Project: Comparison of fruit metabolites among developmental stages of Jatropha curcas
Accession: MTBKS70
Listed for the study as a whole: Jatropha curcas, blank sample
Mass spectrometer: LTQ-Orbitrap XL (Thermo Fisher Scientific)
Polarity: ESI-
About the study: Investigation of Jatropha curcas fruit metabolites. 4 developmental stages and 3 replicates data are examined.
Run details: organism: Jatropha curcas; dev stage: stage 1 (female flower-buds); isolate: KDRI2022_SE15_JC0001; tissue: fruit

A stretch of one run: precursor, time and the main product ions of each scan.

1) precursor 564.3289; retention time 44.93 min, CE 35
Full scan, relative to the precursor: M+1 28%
#M/Z,I (%)
504.1337,100

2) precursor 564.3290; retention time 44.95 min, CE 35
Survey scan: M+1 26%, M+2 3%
#M/Z,I (%)
504.1536,100

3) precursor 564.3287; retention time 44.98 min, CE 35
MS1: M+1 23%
#M/Z,I (%)
504.1606,100

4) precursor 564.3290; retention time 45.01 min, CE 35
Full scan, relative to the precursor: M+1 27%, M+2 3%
#M/Z,I (%)
504.1530,100

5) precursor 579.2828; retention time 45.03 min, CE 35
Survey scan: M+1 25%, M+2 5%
#M/Z,I (%)
165.0242,4
183.1680,5
207.0215,10
225.0108,100
243.0145,17
279.3142,35
299.0571,58
317.0593,8

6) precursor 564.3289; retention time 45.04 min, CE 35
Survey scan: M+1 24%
#M/Z,I (%)
504.1623,100

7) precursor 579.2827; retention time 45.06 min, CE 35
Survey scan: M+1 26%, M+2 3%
#M/Z,I (%)
165.0636,8
183.1061,5
207.0232,11
225.0289,100
243.1341,15
279.2001,28
299.1023,54
317.0472,7

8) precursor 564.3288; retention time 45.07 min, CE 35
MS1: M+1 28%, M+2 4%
#M/Z,I (%)
504.1837,100

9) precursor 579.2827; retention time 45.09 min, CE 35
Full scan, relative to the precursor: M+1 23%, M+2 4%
#M/Z,I (%)
207.0009,7
224.9785,100
243.0488,13
299.1183,49
317.2258,7

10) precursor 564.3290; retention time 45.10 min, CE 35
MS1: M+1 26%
#M/Z,I (%)
504.1801,100

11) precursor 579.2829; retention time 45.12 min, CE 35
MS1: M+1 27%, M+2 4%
#M/Z,I (%)
164.9902,5
183.0238,4
207.0412,13
224.9900,100
243.0736,11
279.2142,35
299.1121,54
317.1799,7

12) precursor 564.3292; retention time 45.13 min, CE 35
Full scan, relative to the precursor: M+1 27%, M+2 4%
#M/Z,I (%)
504.1575,100
